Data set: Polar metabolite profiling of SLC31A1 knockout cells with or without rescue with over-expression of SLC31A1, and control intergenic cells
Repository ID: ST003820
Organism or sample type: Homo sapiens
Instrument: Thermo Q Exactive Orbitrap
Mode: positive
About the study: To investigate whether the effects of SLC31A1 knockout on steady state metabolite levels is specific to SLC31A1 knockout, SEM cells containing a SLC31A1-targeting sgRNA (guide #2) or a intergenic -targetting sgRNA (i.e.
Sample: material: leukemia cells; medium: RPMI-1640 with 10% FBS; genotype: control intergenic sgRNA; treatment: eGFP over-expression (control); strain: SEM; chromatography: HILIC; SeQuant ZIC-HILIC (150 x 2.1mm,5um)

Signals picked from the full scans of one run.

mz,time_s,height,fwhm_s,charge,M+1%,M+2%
146.092,207,1.1e6,8,-,-,-
151.087,207,1.1e6,6,-,-,-
221.140,207,1.1e6,8,-,-,-
312.157,207,1.1e6,6,-,-,-
201.113,207,1.1e6,8,-,-,-
228.124,207,1.1e6,6,-,-,-
224.150,207,1.1e6,6,-,-,-
300.157,207,1.1e6,8,-,-,-
298.141,207,1.0e6,10,-,-,-
143.118,207,1.0e6,8,-,-,-
251.125,207,1.0e6,11,-,-,-
274.141,207,1.0e6,10,-,-,-
171.088,207,1.0e6,6,-,-,-
287.161,207,9.9e5,10,-,-,-
285.146,207,9.9e5,10,-,-,-
316.152,207,9.8e5,16,-,-,-
181.072,207,9.7e5,16,-,-,-
303.156,207,9.7e5,6,-,-,-
266.125,207,9.6e5,13,-,-,-
257.114,207,9.6e5,8,-,-,-
149.071,207,9.2e5,16,-,-,-
282.146,207,9.1e5,14,-,-,-
137.090,207,8.9e5,41,-,-,-
254.125,207,8.9e5,10,-,-,-
219.099,207,8.8e5,6,-,-,-
260.151,207,8.8e5,6,-,-,-
236.150,207,8.7e5,11,-,-,-
190.097,207,8.7e5,8,-,-,-
304.152,207,8.5e5,13,-,-,-
153.066,207,8.5e5,60,-,-,-
284.125,207,8.4e5,6,-,-,-
102.074,207,8.2e5,59,-,-,-
167.081,207,8.0e5,30,-,-,-
262.141,207,7.7e5,16,-,-,-
276.146,207,7.6e5,13,-,-,-
203.129,207,7.5e5,6,-,-,-
287.125,207,7.5e5,6,-,-,-
231.124,207,7.2e5,14,-,-,-
302.172,207,7.0e5,8,-,-,-
310.141,207,6.9e5,13,-,-,-
284.162,207,6.9e5,19,-,-,-
302.136,207,6.8e5,6,-,-,-
314.172,207,6.5e5,13,-,-,-
342.167,207,6.4e5,13,-,-,-
252.109,207,6.4e5,14,-,-,-
280.140,207,6.3e5,13,-,-,-
226.109,207,6.2e5,14,-,-,-
260.114,207,6.2e5,8,-,-,-
194.129,207,6.2e5,13,-,-,-
269.151,207,6.0e5,13,-,-,-
315.156,207,5.9e5,13,-,-,-
318.167,207,5.7e5,13,-,-,-
102.128,207,5.7e5,16,-,-,-
110.060,207,5.6e5,19,-,-,-
240.109,207,5.6e5,14,-,-,-
325.152,207,5.3e5,13,-,-,-
210.087,207,5.3e5,21,-,-,-
191.112,207,5.3e5,54,-,-,-
133.076,207,5.0e5,10,-,-,-
116.071,207,4.9e5,38,-,-,-
171.160,207,4.9e5,29,-,-,-
249.135,207,4.9e5,13,-,-,-
100.112,207,4.7e5,57,-,-,-
176.101,207,4.6e5,17,-,-,-
184.181,207,4.6e5,19,-,-,-
243.098,207,4.5e5,10,-,-,-
315.167,207,4.4e5,13,-,-,-
131.118,207,4.4e5,22,-,-,-
85.079,209,5.2e5,13,-,-,-
175.053,210,5.3e5,13,-,-,-
544.993,210,3.8e5,19,-,-,-
172.072,212,2.7e6,19,-,-,-
878.879,212,1.1e6,21,-,-,-
472.916,212,5.2e5,24,-,-,-
134.081,212,4.4e5,13,-,-,-
283.050,212,4.3e5,14,-,-,-
283.112,212,3.9e5,19,-,-,-
126.055,217,8.0e5,30,-,-,-
102.066,218,2.8e6,24,-,-,-
199.080,218,2.6e6,14,-,-,-
116.045,218,2.0e6,14,-,-,-
73.040,218,1.4e6,16,-,-,-
109.040,218,1.2e6,14,-,-,-
177.098,218,6.1e5,10,-,-,-
211.140,218,4.5e5,30,-,-,-
124.091,220,4.7e5,19,-,-,-
99.068,220,4.7e5,44,-,-,-
498.880,221,5.9e5,25,-,-,-
879.881,221,5.7e5,16,1,87,-
71.060,221,3.8e5,52,-,-,-
100.039,221,3.7e5,11,-,-,-
468.904,223,1.5e6,25,-,-,-
221.115,223,9.8e5,13,-,-,-
131.081,225,3.3e6,13,-,-,-
232.119,225,3.2e6,11,-,-,-
205.108,225,3.1e6,11,-,-,-
195.124,225,3.1e6,11,-,-,-
207.124,225,3.0e6,13,-,-,-
218.104,225,2.9e6,11,-,-,-
156.077,225,2.9e6,13,-,-,-
211.119,225,2.8e6,11,-,-,-
197.103,225,2.7e6,13,-,-,-
222.135,225,2.7e6,13,-,-,-
145.097,225,2.7e6,13,-,-,-
180.113,225,2.6e6,6,-,-,-
191.093,225,2.6e6,13,-,-,-
184.108,225,2.5e6,11,-,-,-
259.130,225,2.5e6,11,-,-,-
247.130,225,2.4e6,11,-,-,-
209.103,225,2.4e6,13,-,-,-
216.124,225,2.3e6,13,-,-,-
246.135,225,2.3e6,8,-,-,-
182.092,225,2.3e6,11,-,-,-
117.066,225,2.3e6,13,-,-,-
233.114,225,2.2e6,11,-,-,-
141.077,225,2.2e6,13,-,-,-
223.119,225,2.1e6,11,-,-,-
273.146,225,2.1e6,6,-,-,-
219.124,225,2.1e6,6,-,-,-
250.130,225,2.1e6,14,-,-,-
116.082,225,2.0e6,13,-,-,-
195.088,225,2.0e6,13,-,-,-
209.140,225,2.0e6,6,-,-,-
182.129,225,2.0e6,6,-,-,-
236.114,225,2.0e6,14,-,-,-
238.130,225,1.9e6,11,-,-,-
172.108,225,1.9e6,13,-,-,-
226.130,225,1.9e6,6,-,-,-
229.120,225,1.9e6,13,-,-,-
210.135,225,1.9e6,13,-,-,-
261.146,225,1.8e6,11,-,-,-
249.146,225,1.8e6,8,-,-,-
235.130,225,1.8e6,6,-,-,-
196.108,225,1.7e6,13,-,-,-
264.145,225,1.7e6,5,-,-,-
187.098,225,1.7e6,13,-,-,-
178.098,225,1.7e6,13,-,-,-
173.082,225,1.6e6,13,-,-,-
225.134,225,1.6e6,5,-,-,-
224.114,225,1.6e6,13,-,-,-
113.082,225,1.5e6,13,-,-,-
199.119,225,1.5e6,13,-,-,-
248.114,225,1.5e6,8,-,-,-
186.124,225,1.5e6,6,-,-,-
214.109,225,1.5e6,11,-,-,-
235.119,225,1.5e6,6,-,-,-
248.151,225,1.4e6,11,-,-,-
262.130,225,1.4e6,11,-,-,-
197.140,225,1.4e6,11,-,-,-
141.102,225,1.4e6,13,-,-,-
203.104,225,1.4e6,29,-,-,-
192.113,225,1.4e6,10,-,-,-
236.151,225,1.4e6,6,-,-,-
217.108,225,1.3e6,6,-,-,-
227.114,225,1.3e6,6,-,-,-
265.141,225,1.3e6,5,-,-,-
275.161,225,1.3e6,6,-,-,-
228.124,225,1.3e6,6,-,-,-
237.135,225,1.3e6,11,-,-,-
285.146,225,1.2e6,10,-,-,-
221.140,225,1.2e6,8,-,-,-
182.104,225,1.2e6,13,-,-,-
204.088,225,1.2e6,11,-,-,-
252.145,225,1.2e6,10,-,-,-
274.141,225,1.2e6,11,-,-,-
212.114,225,1.2e6,14,-,-,-
230.140,225,1.2e6,14,-,-,-
300.157,225,1.2e6,13,-,-,-
291.156,225,1.2e6,6,-,-,-
255.135,225,1.2e6,8,-,-,-
263.125,225,1.2e6,11,-,-,-
224.151,225,1.2e6,8,-,-,-
271.130,225,1.2e6,11,-,-,-
257.151,225,1.2e6,8,-,-,-
194.092,225,1.2e6,14,-,-,-
270.146,225,1.2e6,11,-,-,-
219.099,225,1.2e6,13,-,-,-
222.099,225,1.1e6,13,-,-,-
289.141,225,1.1e6,6,-,-,-
203.093,225,1.1e6,11,-,-,-
164.118,225,1.1e6,14,-,-,-
288.157,225,1.1e6,11,-,-,-
258.135,225,1.1e6,5,-,-,-
230.104,225,1.1e6,11,-,-,-
207.088,225,1.1e6,13,-,-,-
215.103,225,1.1e6,70,-,-,-
170.129,225,1.1e6,14,-,-,-
241.120,225,1.1e6,13,-,-,-
180.077,225,1.1e6,13,-,-,-
257.114,225,1.0e6,11,-,-,-
213.135,225,1.0e6,8,-,-,-
330.167,225,1.0e6,5,-,-,-
210.099,225,1.0e6,13,-,-,-
263.162,225,1.0e6,6,-,-,-
166.134,225,1.0e6,10,-,-,-
287.161,225,9.9e5,11,-,-,-
279.157,225,9.8e5,10,-,-,-
176.082,225,9.6e5,13,-,-,-
303.157,225,9.6e5,10,-,-,-
198.124,225,9.5e5,10,-,-,-
160.087,225,9.5e5,8,-,-,-
298.141,225,9.4e5,6,-,-,-
286.141,225,9.3e5,13,-,-,-
253.141,225,9.2e5,14,-,-,-
276.146,225,9.2e5,11,-,-,-
312.157,225,9.1e5,10,-,-,-
272.125,225,8.9e5,14,-,-,-
216.088,225,8.9e5,6,-,-,-
201.113,225,8.7e5,13,-,-,-
266.125,225,8.7e5,10,-,-,-
276.157,225,8.6e5,11,-,-,-
304.152,225,8.5e5,8,-,-,-
231.124,225,8.5e5,10,-,-,-
153.102,225,8.4e5,13,-,-,-
203.129,225,8.2e5,10,-,-,-
260.125,225,8.2e5,11,-,-,-
318.167,225,7.6e5,10,-,-,-
223.130,225,7.6e5,10,-,-,-
328.152,225,7.5e5,11,-,-,-
198.099,225,7.5e5,13,-,-,-
287.125,225,7.4e5,11,-,-,-
260.151,225,7.3e5,10,-,-,-
327.168,225,7.3e5,10,-,-,-
268.130,225,7.3e5,13,-,-,-
262.141,225,7.2e5,10,-,-,-
164.101,225,7.1e5,115,-,-,-
284.162,225,7.0e5,16,-,-,-
282.146,225,7.0e5,11,-,-,-
233.103,225,7.0e5,10,-,-,-
249.135,225,6.8e5,10,-,-,-
210.124,225,6.8e5,10,-,-,-
225.098,225,6.6e5,10,-,-,-
186.087,225,6.6e5,11,-,-,-
239.150,225,6.5e5,10,-,-,-
302.136,225,6.5e5,11,-,-,-
249.109,225,6.5e5,19,-,-,-
313.152,225,6.3e5,10,-,-,-
284.125,225,6.2e5,10,-,-,-
310.141,225,6.0e5,10,-,-,-
269.151,225,6.0e5,10,-,-,-
226.109,225,6.0e5,6,-,-,-
242.114,225,5.7e5,62,-,-,-
166.061,225,5.4e5,14,-,-,-
482.906,226,1.4e6,30,-,-,-
467.911,226,1.3e6,27,-,-,-
152.071,226,9.7e5,21,-,-,-
846.905,226,3.8e5,16,-,-,-
380.013,226,3.8e5,29,-,-,-
157.072,228,1.4e6,24,-,-,-
506.044,228,6.2e5,51,-,-,-
121.040,231,9.5e5,30,-,-,-
150.055,231,5.8e5,16,-,-,-
168.065,231,5.7e5,16,-,-,-
477.951,233,2.0e6,33,1,18,20
229.104,233,8.1e5,35,-,-,-
331.147,233,5.2e5,17,-,-,-
131.081,236,2.1e6,6,-,-,-
103.050,236,7.5e5,16,-,-,-
115.050,236,7.3e5,22,-,-,-
143.093,236,5.2e5,11,-,-,-
159.076,236,3.7e5,6,-,-,-
353.117,239,9.5e5,82,-,-,-
121.063,239,4.0e5,21,-,-,-
245.114,240,2.4e6,24,1,11,-
175.083,240,8.4e5,17,-,-,-
158.190,240,5.3e5,27,-,-,-
150.112,240,5.2e5,14,-,-,-
254.096,240,3.9e5,17,-,-,-
253.119,242,5.2e5,32,-,-,-
256.130,245,1.3e6,22,-,-,-
170.129,245,1.0e6,27,-,-,-
186.124,245,9.7e5,14,-,-,-
221.140,245,9.4e5,19,-,-,-
198.124,245,9.3e5,33,-,-,-
266.125,245,8.8e5,41,-,-,-
143.118,245,7.3e5,25,-,-,-
74.079,245,7.1e5,14,-,-,-
256.119,245,6.5e5,13,-,-,-
330.167,245,6.3e5,16,-,-,-
194.129,245,6.1e5,11,-,-,-
233.139,245,5.7e5,11,-,-,-
155.101,245,5.6e5,29,-,-,-
301.138,245,5.6e5,33,-,-,-
292.152,245,5.5e5,17,-,-,-
297.146,245,4.9e5,17,-,-,-
269.115,245,4.7e5,11,-,-,-
299.161,245,4.4e5,11,-,-,-
178.117,245,4.3e5,14,-,-,-
102.128,245,4.1e5,8,-,-,-
351.167,245,4.0e5,13,-,-,-
518.044,245,3.9e5,19,-,-,-
410.941,247,1.1e6,55,-,-,-
172.060,247,1.1e6,19,-,-,-
520.060,247,7.4e5,68,-,-,-
273.000,247,5.2e5,68,-,-,-
235.119,248,1.3e6,27,-,-,-
225.134,248,1.0e6,10,-,-,-
316.152,248,8.8e5,17,-,-,-
149.071,248,6.8e5,22,-,-,-
236.150,248,6.8e5,27,-,-,-
197.140,248,6.3e5,11,-,-,-
315.157,248,5.4e5,11,-,-,-
240.146,248,4.6e5,14,-,-,-
342.167,248,4.4e5,11,-,-,-
206.104,250,3.2e6,21,-,-,-
232.119,250,3.0e6,21,-,-,-
207.124,250,2.5e6,13,-,-,-
218.104,250,2.4e6,21,-,-,-
195.124,250,2.4e6,21,-,-,-
259.130,250,2.3e6,24,-,-,-
234.135,250,2.3e6,21,-,-,-
216.124,250,2.1e6,21,-,-,-
178.097,250,2.1e6,21,-,-,-
233.114,250,2.0e6,22,-,-,-
247.130,250,1.9e6,21,-,-,-
180.113,250,1.9e6,13,-,-,-
246.135,250,1.7e6,13,-,-,-
173.082,250,1.7e6,24,-,-,-
250.130,250,1.6e6,25,-,-,-
177.077,250,1.6e6,22,-,-,-
224.114,250,1.6e6,19,-,-,-
182.129,250,1.5e6,11,-,-,-
187.098,250,1.5e6,16,-,-,-
261.146,250,1.5e6,14,-,-,-
162.102,250,1.5e6,13,-,-,-
273.146,250,1.4e6,16,-,-,-
235.130,250,1.4e6,24,-,-,-
230.104,250,1.4e6,25,-,-,-
196.108,250,1.4e6,13,-,-,-
262.130,250,1.3e6,27,-,-,-
244.119,250,1.3e6,25,-,-,-
271.130,250,1.3e6,13,-,-,-
214.109,250,1.3e6,21,-,-,-
275.125,250,1.3e6,27,-,-,-
241.119,250,1.3e6,21,-,-,-
182.104,250,1.3e6,22,-,-,-
203.093,250,1.3e6,25,-,-,-
191.129,250,1.2e6,13,-,-,-
285.146,250,1.2e6,6,-,-,-
277.141,250,1.2e6,13,-,-,-
243.135,250,1.2e6,22,-,-,-
209.140,250,1.2e6,13,-,-,-
289.141,250,1.1e6,29,-,-,-
249.146,250,1.1e6,21,-,-,-
257.114,250,1.1e6,24,-,-,-
300.157,250,1.1e6,19,-,-,-
265.141,250,1.1e6,25,-,-,-
255.135,250,1.1e6,8,-,-,-
286.141,250,1.1e6,27,-,-,-
204.088,250,1.1e6,14,-,-,-
228.124,250,1.0e6,21,-,-,-
298.141,250,1.0e6,46,-,-,-
274.141,250,1.0e6,29,-,-,-
230.140,250,1.0e6,13,-,-,-
226.130,250,9.5e5,13,-,-,-
258.135,250,9.3e5,14,-,-,-
303.156,250,9.3e5,17,-,-,-
201.113,250,9.0e5,24,-,-,-
288.157,250,9.0e5,11,-,-,-
200.093,250,8.9e5,22,-,-,-
312.157,250,8.7e5,17,-,-,-
227.104,250,8.7e5,16,-,-,-
287.161,250,8.7e5,19,-,-,-
245.151,250,8.4e5,24,-,-,-
272.125,250,8.2e5,49,-,-,-
268.131,250,8.2e5,6,-,-,-
284.125,250,7.1e5,48,-,-,-
341.037,250,7.0e5,22,-,-,-
275.161,250,7.0e5,29,-,-,-
257.151,250,7.0e5,14,-,-,-
302.172,250,6.7e5,11,-,-,-
263.161,250,6.5e5,25,-,-,-
328.152,250,6.5e5,13,-,-,-
262.141,250,6.2e5,16,-,-,-
224.150,250,6.2e5,17,-,-,-
294.146,250,6.1e5,13,-,-,-
314.172,250,6.1e5,17,-,-,-
318.167,250,5.9e5,10,-,-,-
284.162,250,5.9e5,16,-,-,-
267.135,250,5.7e5,10,-,-,-
340.152,250,5.4e5,13,-,-,-
276.157,250,5.4e5,16,-,-,-
238.180,250,5.2e5,16,-,-,-
295.141,250,4.9e5,11,-,-,-
315.167,250,4.9e5,17,-,-,-
355.162,250,4.5e5,6,-,-,-
237.146,250,4.4e5,21,-,-,-
327.168,250,4.3e5,24,-,-,-
137.107,250,4.3e5,22,-,-,-
193.120,250,4.3e5,10,-,-,-
269.151,252,5.5e5,17,-,-,-
283.141,252,4.1e5,35,-,-,-
217.104,255,5.8e5,32,-,-,-
139.050,256,1.8e6,32,-,-,-
209.103,258,3.0e6,19,-,-,-
131.081,258,2.8e6,19,-,-,-
191.093,258,2.8e6,21,-,-,-
184.108,258,2.4e6,19,-,-,-
211.119,258,2.2e6,21,-,-,-
141.077,258,2.2e6,22,-,-,-
